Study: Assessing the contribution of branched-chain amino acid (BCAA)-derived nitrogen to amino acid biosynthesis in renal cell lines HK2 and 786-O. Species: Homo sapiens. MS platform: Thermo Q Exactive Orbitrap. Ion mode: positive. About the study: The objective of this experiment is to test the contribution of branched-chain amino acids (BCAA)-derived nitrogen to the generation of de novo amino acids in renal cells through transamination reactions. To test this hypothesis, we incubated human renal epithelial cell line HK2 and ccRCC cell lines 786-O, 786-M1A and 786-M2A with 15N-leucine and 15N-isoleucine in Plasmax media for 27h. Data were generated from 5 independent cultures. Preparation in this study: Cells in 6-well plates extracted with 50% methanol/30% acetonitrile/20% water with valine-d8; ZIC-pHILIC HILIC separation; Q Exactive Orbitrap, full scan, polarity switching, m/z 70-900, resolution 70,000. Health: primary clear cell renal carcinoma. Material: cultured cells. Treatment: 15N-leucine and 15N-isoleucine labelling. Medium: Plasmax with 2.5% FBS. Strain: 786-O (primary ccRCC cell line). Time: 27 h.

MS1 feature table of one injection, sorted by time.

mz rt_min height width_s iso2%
553.166 9.59 7.1e5 9 -
604.236 9.59 2.1e5 10 -
258.131 9.61 1.0e6 17 -
622.246 9.61 9.7e5 17 -
261.603 9.63 7.7e5 7 -
408.642 9.63 6.3e5 9 -
98.982 9.63 4.4e5 12 -
748.278 9.65 6.1e5 10 -
384.064 9.65 2.2e5 10 -
514.185 9.68 5.2e5 7 -
474.176 9.68 5.0e5 10 -
258.157 9.70 7.9e5 9 -
469.196 9.70 7.8e5 11 -
97.991 9.70 6.5e5 66 -
440.059 9.70 6.5e5 15 -
221.018 9.70 5.0e5 14 -
482.403 9.70 3.0e5 20 -
473.167 9.72 7.5e5 15 -
258.078 9.74 8.2e5 5 -
88.075 9.74 7.7e5 29 -
302.073 9.74 6.0e5 19 -
98.984 9.76 7.1e5 16 -
282.095 9.78 6.1e5 16 -
411.092 9.78 3.8e5 10 -
365.145 9.78 2.2e5 9 -
350.112 9.80 5.2e5 28 -
111.055 9.80 3.2e5 20 -
394.351 9.80 2.7e5 13 -
157.073 9.84 5.6e5 24 -
237.910 9.84 3.0e5 6 -
512.413 9.84 1.7e5 9 -
81.044 9.86 2.2e5 9 -
452.392 9.86 2.0e5 11 -
80.049 9.86 7.9e4 8 -
133.082 9.89 5.6e5 16 -
335.093 9.89 2.1e5 11 -
165.113 9.89 1.8e5 6 -
132.090 9.91 9.5e5 16 -
174.991 9.91 2.7e5 6 -
156.056 9.91 2.7e5 11 -
129.127 9.91 1.6e5 18 -
125.090 9.91 1.4e5 13 -
112.086 9.91 1.2e5 29 -
335.156 9.91 7.9e4 8 -
156.069 9.93 4.0e5 28 -
263.073 9.93 2.8e5 9 -
253.179 9.93 2.6e5 43 -
405.198 9.93 1.9e5 11 -
128.143 9.93 1.7e5 5 -
157.082 9.93 1.1e5 20 -
156.138 9.95 4.2e5 45 -
309.202 9.95 2.1e5 8 -
610.182 9.95 1.9e5 44 -
375.197 9.95 1.7e5 13 -
570.455 9.95 1.6e5 19 -
496.419 9.95 1.5e5 25 -
202.921 9.95 1.2e5 14 -
298.095 9.95 7.9e4 11 -
156.095 9.97 1.8e5 16 -
364.341 9.97 1.7e5 10 -
247.165 9.99 1.6e5 11 -
260.221 9.99 1.4e5 11 -
147.057 10.01 6.0e5 11 -
251.184 10.01 3.7e5 47 -
125.070 10.01 2.8e5 21 -
354.283 10.01 1.9e5 6 -
350.325 10.01 1.8e5 16 -
151.032 10.01 1.8e5 33 -
473.167 10.01 8.5e4 9 -
147.069 10.03 1.0e6 11 -
147.081 10.03 8.3e5 15 -
130.044 10.03 7.5e5 6 -
130.159 10.03 5.9e5 59 -
448.141 10.03 5.8e5 14 -
438.377 10.03 3.0e5 20 -
97.039 10.03 1.7e5 10 -
220.169 10.03 8.2e4 6 -
402.126 10.05 6.0e5 16 -
132.036 10.05 4.3e5 13 -
359.090 10.05 3.5e5 9 -
313.174 10.05 2.5e5 46 -
282.095 10.05 1.9e5 11 -
315.126 10.05 1.8e5 6 -
258.152 10.05 8.3e4 26 -
91.988 10.05 8.1e4 13 -
283.164 10.05 7.6e4 15 -
445.163 10.07 8.1e5 16 -
358.163 10.07 7.5e5 11 -
98.984 10.07 6.8e5 10 -
102.055 10.07 5.6e5 18 -
380.145 10.07 3.9e5 14 -
367.163 10.07 3.8e5 21 -
213.021 10.07 3.5e5 11 -
88.112 10.07 2.3e5 6 -
146.092 10.07 2.0e5 16 -
527.140 10.07 2.0e5 9 -
112.039 10.07 1.6e5 4 -
331.010 10.07 9.9e4 10 -
191.039 10.09 9.7e5 16 -
152.031 10.09 6.4e5 15 -
